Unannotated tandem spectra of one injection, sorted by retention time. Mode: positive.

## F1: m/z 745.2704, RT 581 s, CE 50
- Abundant [above 25% of base peak]: 103.9154 261.0874 347.1984 502.4836

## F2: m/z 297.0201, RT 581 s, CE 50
- Abundant [above 25% of base peak]: 59.0603
- Less abundant [5-25%]: 239.1056 297.0219
- Low abundance [below 5%]: 247.7443 291.1518

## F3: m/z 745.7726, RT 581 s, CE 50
- Abundant [above 25% of base peak]: 86.0786 103.0535 267.7097 446.0272 608.1752

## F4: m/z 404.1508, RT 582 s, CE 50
- Abundant [above 25% of base peak]: 239.1062
- Less abundant [5-25%]: 109.7620

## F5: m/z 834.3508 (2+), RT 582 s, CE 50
- Abundant [above 25% of base peak]: 239.1061
- Less abundant [5-25%]: 151.5067 169.7979 228.4128 240.0333 240.1091 241.1060 269.8078 269.8661 615.4448 895.8173 963.8546

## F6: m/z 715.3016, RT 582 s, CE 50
- Abundant [above 25% of base peak]: 239.1058
- Less abundant [5-25%]: 131.1178
- Low abundance [below 5%]: 88.0756 152.0376

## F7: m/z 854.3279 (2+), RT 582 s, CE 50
- Abundant [above 25% of base peak]: 239.1057 277.0602
- Less abundant [5-25%]: 207.5424 240.1094 278.0632 279.0579 515.1577 616.1779
- Low abundance [below 5%]: 157.6289 423.8510 473.3440

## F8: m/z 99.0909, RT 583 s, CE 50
- Abundant [above 25% of base peak]: 52.2445 59.9047 84.9611 99.0918

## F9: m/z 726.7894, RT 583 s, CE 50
- Abundant [above 25% of base peak]: 94.5942 100.2853 173.9271 239.1053

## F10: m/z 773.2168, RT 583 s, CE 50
- Abundant [above 25% of base peak]: 295.0249 296.0247 297.0205 298.0231 536.1238
- Less abundant [5-25%]: 187.9598 208.2013 531.6397 535.1201

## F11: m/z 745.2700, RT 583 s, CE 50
- Abundant [above 25% of base peak]: 96.7187 421.5985 534.1782

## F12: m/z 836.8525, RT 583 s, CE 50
- Abundant [above 25% of base peak]: 97.2344 214.3234 228.4391 239.1060 241.1043

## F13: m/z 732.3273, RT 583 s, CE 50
- Abundant [above 25% of base peak]: 78.2485 98.6325 102.3949 566.0882

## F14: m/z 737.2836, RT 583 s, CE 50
- Abundant [above 25% of base peak]: 261.0876
- Low abundance [below 5%]: 157.1333

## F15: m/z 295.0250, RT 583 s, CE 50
- Abundant [above 25% of base peak]: 295.0248
- Less abundant [5-25%]: 97.0381 193.8310 293.0076

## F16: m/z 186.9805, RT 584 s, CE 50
- Abundant [above 25% of base peak]: 53.0793 99.1325 118.9672 119.9757

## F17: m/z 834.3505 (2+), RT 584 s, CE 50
- Abundant [above 25% of base peak]: 239.1056
- Less abundant [5-25%]: 240.1084 241.1026 298.8771 473.9466 1205.6624

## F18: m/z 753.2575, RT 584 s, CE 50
- Abundant [above 25% of base peak]: 277.0614
- Less abundant [5-25%]: 515.1550

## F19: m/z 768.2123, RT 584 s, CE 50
- Abundant [above 25% of base peak]: 157.1339 262.0063 292.0250 293.0259 448.1468 500.1067 530.1198
- Less abundant [5-25%]: 129.9630 167.9851 208.9715 303.0331 310.0286 499.0977

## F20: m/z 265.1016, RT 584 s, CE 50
- Abundant [above 25% of base peak]: 247.0915
- Less abundant [5-25%]: 114.0722
- Low abundance [below 5%]: 91.0475 180.9291

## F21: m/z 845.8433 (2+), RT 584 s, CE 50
- Abundant [above 25% of base peak]: 239.1059 261.0876
- Less abundant [5-25%]: 189.9874 194.2925 222.4774 375.6583 467.3898 691.8861 1112.9866 1204.6545

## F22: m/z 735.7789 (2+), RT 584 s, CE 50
- Abundant [above 25% of base peak]: 239.1056 240.1082 277.0536 515.1512
- Less abundant [5-25%]: 234.8382 584.5359 1140.2850 1436.3138

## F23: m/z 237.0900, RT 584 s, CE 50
- Abundant [above 25% of base peak]: 97.0758 128.0944 192.0572
- Less abundant [5-25%]: 237.0904

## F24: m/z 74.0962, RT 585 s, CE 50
- Abundant [above 25% of base peak]: 51.3408

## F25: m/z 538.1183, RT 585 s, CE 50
- Abundant [above 25% of base peak]: 300.0204
- Less abundant [5-25%]: 72.1231 76.0582 168.4852 198.6354

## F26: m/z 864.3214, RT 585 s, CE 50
- Abundant [above 25% of base peak]: 261.0893 277.0626
- Less abundant [5-25%]: 94.4574 219.4922 301.5179 454.6847

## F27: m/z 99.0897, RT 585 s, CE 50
- Abundant [above 25% of base peak]: 46.9240 55.7635 57.5999 67.5056 87.7163

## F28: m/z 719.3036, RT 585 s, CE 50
- Abundant [above 25% of base peak]: 131.1184 239.1051 240.1067 241.1012
- Less abundant [5-25%]: 553.0688 626.8525 644.1246

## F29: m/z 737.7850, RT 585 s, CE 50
- Abundant [above 25% of base peak]: 261.0877
- Less abundant [5-25%]: 262.0906
- Low abundance [below 5%]: 157.1334

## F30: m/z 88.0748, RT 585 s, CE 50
- Abundant [above 25% of base peak]: 70.0651 88.0757
- Less abundant [5-25%]: 43.0178 71.9162

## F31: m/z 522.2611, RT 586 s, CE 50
- Abundant [above 25% of base peak]: 65.1094 210.2882 343.1990

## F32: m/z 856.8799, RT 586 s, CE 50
- Abundant [above 25% of base peak]: 239.1060 261.0881 416.1424 648.0441

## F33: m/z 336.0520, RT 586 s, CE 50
- Abundant [above 25% of base peak]: 67.3885 114.9382 188.6353 233.5000 295.0250

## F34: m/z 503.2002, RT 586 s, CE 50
- Abundant [above 25% of base peak]: 239.1060 247.0918
- Less abundant [5-25%]: 112.0993 114.0721 263.0828 265.1034
- Low abundance [below 5%]: 84.9616 99.9257 221.0959

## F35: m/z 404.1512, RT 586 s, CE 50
- Abundant [above 25% of base peak]: 58.2247 74.7704 124.7229 152.2594 174.3516 190.4308 239.1056 294.1824

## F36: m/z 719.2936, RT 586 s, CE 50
- Abundant [above 25% of base peak]: 239.1064 240.1086 241.1035
- Less abundant [5-25%]: 264.7741

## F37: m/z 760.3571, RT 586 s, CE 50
- Abundant [above 25% of base peak]: 228.4215 239.1060 283.0706
- Less abundant [5-25%]: 94.6858 99.6124 109.1989 126.2304 189.5889 297.4700

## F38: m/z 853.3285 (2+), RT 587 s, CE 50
- Abundant [above 25% of base peak]: 239.1059 277.0605
- Less abundant [5-25%]: 515.1517 665.0809
- Low abundance [below 5%]: 200.2649

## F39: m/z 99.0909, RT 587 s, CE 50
- Abundant [above 25% of base peak]: 44.8340 46.5473

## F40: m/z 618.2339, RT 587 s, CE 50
- Abundant [above 25% of base peak]: 67.5058 98.1529 185.6161 195.6029 228.4317 248.3007 261.0872 608.6980

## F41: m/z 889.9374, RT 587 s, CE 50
- Abundant [above 25% of base peak]: 106.2463 108.5631 145.7286 188.1806 207.3806 242.2111 328.9345

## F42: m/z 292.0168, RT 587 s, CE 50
- Abundant [above 25% of base peak]: 233.9763 262.0050
- Less abundant [5-25%]: 128.0017 251.9853 262.0605

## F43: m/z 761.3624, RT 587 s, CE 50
- Abundant [above 25% of base peak]: 90.0022 239.1052 283.0699 289.0303 523.0993

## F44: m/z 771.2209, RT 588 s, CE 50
- Abundant [above 25% of base peak]: 295.0251
- Less abundant [5-25%]: 336.0526 533.1240
- Low abundance [below 5%]: 264.9790 293.0119

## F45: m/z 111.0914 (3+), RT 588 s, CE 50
- Abundant [above 25% of base peak]: 111.0915
- Less abundant [5-25%]: 70.0651
- Low abundance [below 5%]: 75.8198

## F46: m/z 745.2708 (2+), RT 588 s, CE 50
- Abundant [above 25% of base peak]: 261.0880 277.0600
- Less abundant [5-25%]: 179.7890 236.2671 366.4446 742.1923 1177.0300

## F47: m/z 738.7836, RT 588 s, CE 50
- Abundant [above 25% of base peak]: 261.0876 262.0905
- Less abundant [5-25%]: 263.0838
- Low abundance [below 5%]: 157.1331

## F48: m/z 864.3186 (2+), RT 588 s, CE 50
- Abundant [above 25% of base peak]: 261.0877 277.0621
- Less abundant [5-25%]: 173.2974 262.0889 278.0671 607.9838 1238.6969 1423.4703 1534.2004

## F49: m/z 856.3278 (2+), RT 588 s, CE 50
- Abundant [above 25% of base peak]: 196.5473 261.0882 793.4224
- Less abundant [5-25%]: 276.3730 276.7548 405.5390

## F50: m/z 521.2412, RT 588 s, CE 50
- Abundant [above 25% of base peak]: 283.0691
- Less abundant [5-25%]: 74.1613 119.5019 128.3705 273.3170

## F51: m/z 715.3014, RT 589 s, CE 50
- Abundant [above 25% of base peak]: 239.1055 241.1013
- Less abundant [5-25%]: 89.8715 111.0863 131.1178 240.1087 500.4871 633.1509

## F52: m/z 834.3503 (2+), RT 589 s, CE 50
- Abundant [above 25% of base peak]: 239.1074 273.9806 343.1024 396.6781 1202.3660

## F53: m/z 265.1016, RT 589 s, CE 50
- Abundant [above 25% of base peak]: 247.0920
- Less abundant [5-25%]: 61.6383 114.0724 119.6276 192.3954

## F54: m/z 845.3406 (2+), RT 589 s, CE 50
- Abundant [above 25% of base peak]: 190.4145 220.9472 330.4114 487.6672 1200.5619 1352.3494 1636.0740

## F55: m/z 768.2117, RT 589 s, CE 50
- Abundant [above 25% of base peak]: 101.1096 292.0280 530.1254
- Less abundant [5-25%]: 479.4039

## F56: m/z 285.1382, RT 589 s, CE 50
- Abundant [above 25% of base peak]: 240.1086 241.1023
- Less abundant [5-25%]: 89.0790 131.1182 170.8457 239.1039

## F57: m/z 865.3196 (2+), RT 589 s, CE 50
- Abundant [above 25% of base peak]: 152.9715 228.4335 257.0206 261.0879 277.0616 412.9012 472.0264 1146.6301 1650.9906

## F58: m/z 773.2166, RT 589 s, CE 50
- Abundant [above 25% of base peak]: 82.0317 172.0154 297.0215 298.0205 386.7437 494.4966

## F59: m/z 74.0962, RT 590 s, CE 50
- Abundant [above 25% of base peak]: 74.0963
- Less abundant [5-25%]: 46.0650

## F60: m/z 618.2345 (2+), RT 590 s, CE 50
- Abundant [above 25% of base peak]: 130.6198 261.0875 459.9618 671.7179 878.5524

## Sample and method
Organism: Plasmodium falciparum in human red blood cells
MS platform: Thermo Orbitrap Exploris 240
Time: 8 h
Health: infected
Dose: 41 µM
Strain: PfD7-GFP
Material: red blood cells
This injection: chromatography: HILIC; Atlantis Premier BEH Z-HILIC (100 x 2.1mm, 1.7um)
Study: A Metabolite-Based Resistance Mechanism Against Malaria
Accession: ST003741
